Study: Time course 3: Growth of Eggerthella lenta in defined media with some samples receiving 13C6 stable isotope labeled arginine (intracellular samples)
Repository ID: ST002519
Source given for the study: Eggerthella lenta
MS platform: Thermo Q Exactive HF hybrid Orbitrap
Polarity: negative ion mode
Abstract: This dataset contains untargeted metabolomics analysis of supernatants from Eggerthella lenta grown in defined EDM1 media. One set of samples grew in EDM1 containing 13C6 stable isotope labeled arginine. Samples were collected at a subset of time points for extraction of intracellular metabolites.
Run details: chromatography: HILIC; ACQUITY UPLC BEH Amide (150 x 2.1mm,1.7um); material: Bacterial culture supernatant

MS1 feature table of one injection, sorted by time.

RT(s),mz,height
359,136.0404,8.2e3
359,163.8973,8.2e3
359,381.9152,7.7e3
359,173.0820,7.2e3
360,192.8557,9.1e3
360,157.0983,8.8e3
361,191.8626,7.8e3
361,228.9048,7.0e3
361,255.1353,8.5e3
362,93.0080,3.6e4
362,267.8746,1.0e4
362,170.0459,9.9e3
363,274.8906,8.5e3
364,146.9719,1.6e4
364,148.9702,1.6e4
364,212.0871,1.3e4
364,230.8822,1.2e4
364,407.8268,8.4e3
364,489.8244,7.7e3
364,331.8073,6.8e3
364,88.0405,2.6e4
364,131.0907,2.1e4
364,227.1041,8.7e3
364,146.9072,7.9e3
365,311.1691,7.2e3
366,122.9755,2.2e4
366,260.9163,8.4e3
366,128.0098,8.1e3
366,385.8329,7.7e3
366,114.9899,7.4e3
366,145.9308,7.1e3
367,462.8055,1.6e4
367,158.0459,1.2e4
367,328.8274,9.4e3
367,100.9610,9.2e3
367,117.0750,8.0e3
367,112.0234,7.6e3
367,229.9730,7.5e3
367,187.8710,1.8e4
367,189.8124,1.5e4
367,113.0086,1.5e4
367,112.9646,1.5e4
367,162.8030,1.4e4
367,190.8820,1.1e4
367,130.9574,1.1e4
367,74.0248,1.1e4
367,116.9970,1.1e4
367,214.8245,9.3e3
367,191.8626,8.7e3
367,238.8701,7.5e3
367,359.8778,7.3e3
368,342.8776,1.1e4
369,189.9052,2.1e4
369,201.9062,9.7e3
369,170.9970,8.7e3
369,144.8655,6.9e3
370,134.8948,1.1e4
371,91.0207,3.2e4
371,132.8408,9.9e3
371,185.9495,8.3e3
371,299.0177,8.2e3
371,157.0982,6.9e3
372,97.9651,1.4e4
372,235.9537,1.3e4
372,136.8945,8.8e3
372,208.0439,8.7e3
372,398.1240,7.4e3
373,146.9333,1.3e4
373,100.9051,1.2e4
373,377.8136,1.3e4
373,231.9387,8.4e3
373,326.8629,6.9e3
374,162.8004,2.3e4
374,187.8710,1.7e4
374,161.8848,8.3e3
374,372.8084,7.7e3
374,183.8484,7.3e3
375,134.8363,9.0e3
376,316.8016,9.1e3
377,190.9778,1.4e4
377,146.9989,1.3e4
377,132.8960,1.2e4
377,129.9364,7.5e3
377,424.7983,7.0e3
378,187.9077,4.1e4
378,134.8940,1.4e4
378,214.9395,1.2e4
378,214.0813,1.1e4
378,100.9610,8.1e3
378,544.7257,7.8e3
378,390.7639,7.7e3
378,215.0101,7.1e3
378,125.0357,7.0e3
379,187.8532,1.9e4
379,110.0248,8.7e3
379,191.0005,7.3e3
379,197.8523,7.1e3
380,326.9036,4.6e4
380,398.7948,3.3e4
380,92.9200,2.8e4
380,146.9413,1.3e4
380,95.0252,1.0e4
380,146.9062,8.8e3
380,170.9443,7.1e3
380,320.8866,7.0e3
381,394.8911,1.6e4
381,146.9330,1.4e4
381,146.9724,1.1e4
381,166.8918,1.1e4
381,164.7969,9.1e3
381,213.0874,7.2e3
381,169.8341,7.0e3
382,175.0013,1.2e4
382,132.8391,1.2e4
382,342.8777,9.0e3
382,187.8442,7.6e3
382,187.8575,4.8e4
382,85.0044,1.3e4
383,140.9862,5.9e4
383,61.9795,4.5e4
383,250.8845,1.7e4
383,190.8817,1.3e4
383,100.9049,1.2e4
383,191.8627,9.3e3
383,189.0881,8.6e3
383,238.8701,7.6e3
383,171.0663,7.2e3
383,229.9731,6.8e3
384,200.0234,1.5e4
384,142.8685,1.2e4
384,189.8483,1.0e4
384,62.9854,1.0e4
384,464.8030,7.7e3
385,102.9569,5.0e4
385,554.7546,1.5e4
385,101.0244,1.2e4
385,409.8247,9.6e3
385,92.0255,6.9e3
385,376.8127,5.0e4
385,90.9870,4.9e4
385,187.8116,3.4e4
385,162.8766,3.0e4
385,173.0043,3.0e4
385,385.8739,2.5e4
385,189.8080,2.3e4
385,189.9037,1.9e4
385,180.9731,1.9e4
385,212.0161,1.8e4
385,212.0634,1.2e4
385,114.9899,1.0e4
385,190.8783,9.8e3
386,119.9470,7.8e4
386,316.8747,2.7e4
386,187.8706,2.3e4
386,162.8461,1.6e4
386,166.0221,8.9e3
386,237.8714,8.7e3
386,159.0664,7.9e3
386,234.8723,7.4e3
387,182.8967,7.3e4
387,90.9882,5.6e4
387,138.9069,3.4e4
387,161.8758,1.0e4
387,390.7630,9.5e3
387,216.8708,6.8e3
388,121.9440,3.1e4
388,168.9811,2.1e4
388,472.8341,2.0e4
388,104.9539,1.9e4
388,208.9348,1.4e4
388,377.8134,1.1e4
388,116.0123,1.0e4
388,190.9791,8.6e3
388,230.7666,8.4e3
388,385.8331,8.1e3
388,95.9762,7.1e3
388,94.9807,4.7e4
388,160.8790,3.3e4
388,260.9164,1.2e4
388,103.0401,1.1e4
388,231.8710,8.5e3
389,132.8965,1.4e4
389,94.9171,1.4e4
389,112.0404,1.0e4
389,476.7383,9.2e3
389,113.0245,8.4e3
389,390.8378,8.1e3
389,342.8245,7.1e3
390,408.8235,5.2e4
390,378.8106,2.5e4
390,130.8751,1.5e4
390,272.8831,1.4e4
390,400.7922,1.4e4
390,100.9050,1.3e4
390,388.7662,1.2e4
390,381.9151,1.2e4
390,403.8791,1.1e4
390,159.8787,1.1e4
390,306.7727,9.1e3
390,240.9036,7.7e3
391,145.8623,3.2e4
391,189.9071,2.6e4
391,139.8729,2.4e4
391,168.8756,2.1e4
391,172.9580,2.0e4
391,212.1341,1.7e4
391,113.0083,1.2e4
391,146.9992,1.2e4
391,407.8269,9.5e3
391,281.9502,8.4e3
391,161.8848,7.3e3
392,335.8913,7.4e4
392,331.9328,2.9e4
392,146.9687,1.5e4
392,240.8711,1.4e4
392,384.8621,1.3e4
392,168.8364,1.3e4
392,124.8857,1.2e4
392,307.8966,1.2e4
392,248.9607,1.2e4
392,218.9636,1.1e4
392,216.8840,7.6e3
392,233.1046,7.4e3
392,248.8872,3.5e4
392,174.8649,3.1e4
392,91.0058,2.9e4
392,162.8467,1.9e4
392,262.8541,1.0e4
392,136.0404,9.2e3
392,209.8819,7.1e3
393,138.8602,5.1e4
393,122.9756,2.6e4
393,189.9033,1.8e4
393,232.7640,1.4e4
393,406.8282,1.2e4
393,338.8410,8.9e3
393,264.8819,8.8e3
393,274.8909,7.5e3
394,289.8857,1.8e4
394,189.8481,1.4e4
394,338.8598,1.3e4
394,172.8305,1.3e4
394,214.8235,1.2e4
395,339.8385,5.8e4
395,189.8107,3.0e4
395,186.8647,2.4e4
395,192.8557,1.3e4
395,190.8886,1.3e4
395,254.9188,1.0e4
395,256.9552,9.2e3
396,366.7840,1.8e4
396,320.7786,1.8e4
396,164.7974,1.6e4
396,322.7756,1.4e4
396,117.0557,1.4e4
396,154.9283,9.4e3
397,306.7726,3.1e4
397,281.8544,1.8e4
397,316.8015,1.4e4
397,159.8453,1.4e4
397,161.8499,7.5e4
397,179.8406,7.2e4
397,176.8367,6.6e4
397,163.8470,6.5e4
397,160.8802,6.5e4
397,94.9251,6.4e4
397,162.8779,6.2e4
397,64.4552,6.1e4
397,63.9560,6.0e4
397,220.8528,6.0e4
397,160.8040,5.4e4
397,217.8501,5.4e4
397,63.9571,5.2e4
397,203.8445,4.9e4
397,64.4563,4.9e4
397,283.8173,4.5e4
397,224.8271,4.3e4
397,266.8509,4.3e4
397,181.8376,4.2e4
397,285.8142,4.2e4
397,222.8300,4.1e4
397,220.8455,4.0e4
397,222.8425,3.8e4
397,295.8737,3.7e4
397,140.8786,3.5e4
397,184.8768,3.4e4
397,303.8606,2.8e4
397,308.7700,2.7e4
397,241.8489,2.5e4
397,211.8310,2.3e4
397,164.8743,2.3e4
397,177.8450,2.2e4
397,166.8661,2.1e4
397,64.9555,1.7e4
397,136.8946,1.6e4
397,293.8464,1.5e4
397,64.9546,1.5e4
397,128.8812,1.3e4
397,328.8282,1.1e4
397,132.0302,9.9e3
397,215.0100,9.7e3
398,234.8508,8.1e4
398,269.8451,7.8e4
398,225.8974,6.7e4
398,138.8815,6.3e4
398,154.8688,4.3e4
398,157.8628,4.3e4
398,313.8381,4.1e4
398,194.8976,4.0e4
398,222.8500,3.6e4
398,268.8481,3.5e4
398,174.8872,3.5e4
398,262.8924,3.4e4
398,156.8658,3.0e4
398,236.8480,2.4e4
398,161.9030,2.2e4
398,233.8539,2.2e4
398,151.8741,2.1e4
398,254.8267,2.0e4
398,343.8282,1.9e4
398,213.8740,1.9e4
398,116.9315,1.6e4
398,264.8895,1.5e4
399,196.8771,6.1e4
399,173.8289,5.3e4
399,284.8386,3.2e4
399,239.8520,3.0e4
399,135.9025,3.0e4
399,238.9243,2.4e4
399,226.8244,2.3e4
399,242.8826,2.0e4
399,235.8507,1.3e4
399,78.9590,1.2e4
399,321.9038,7.9e4
399,275.8799,7.3e4
399,282.8412,4.6e4
399,279.8570,4.2e4
399,148.9103,3.2e4
399,271.9214,2.8e4
399,277.8768,2.7e4
399,361.8746,2.0e4
399,259.8974,2.0e4
399,168.8363,1.7e4
399,118.8998,1.6e4
399,197.8771,1.1e4
399,213.0736,1.0e4
400,248.9219,4.2e4
400,245.8950,3.0e4
400,170.8333,2.7e4
400,186.9340,1.7e4
400,243.8819,1.5e4
400,236.9296,1.2e4
400,185.9474,1.2e4
400,112.9635,8.3e3
401,202.9291,6.8e4
401,233.9304,3.8e4
401,198.8743,1.8e4
401,191.9323,1.3e4
401,116.0577,9.2e3
402,229.9374,6.5e4
402,218.8767,3.8e4
402,190.9235,1.1e4
403,229.8743,6.0e4
403,216.8811,4.9e4
403,219.9501,2.6e4
403,348.8595,1.9e4
403,188.9420,1.9e4
403,265.9558,1.5e4
403,233.1548,1.4e4
403,221.9142,1.0e4
403,284.8020,9.7e3
403,87.9254,7.4e3
403,115.9156,6.0e4
403,206.9059,3.0e4
403,227.8946,1.8e4
403,61.9976,1.6e4
403,385.8738,1.5e4
403,172.8305,1.2e4
403,221.8746,6.8e3
404,256.8465,4.0e4
404,229.9011,3.3e4
404,203.9368,1.2e4
405,160.9355,8.0e4
405,130.9365,2.2e4
405,120.9077,1.9e4
405,173.9692,1.3e4
405,164.8976,5.2e4
405,121.9046,4.7e4
405,290.8540,2.7e4
405,394.7564,2.4e4
405,101.9414,2.3e4
405,134.9244,1.8e4
405,237.8176,1.5e4
405,373.8083,1.3e4
405,175.8874,9.9e3
406,171.9318,6.2e4
406,144.9166,5.3e4
406,245.8489,4.5e4
406,212.9109,4.3e4
406,334.8920,4.1e4
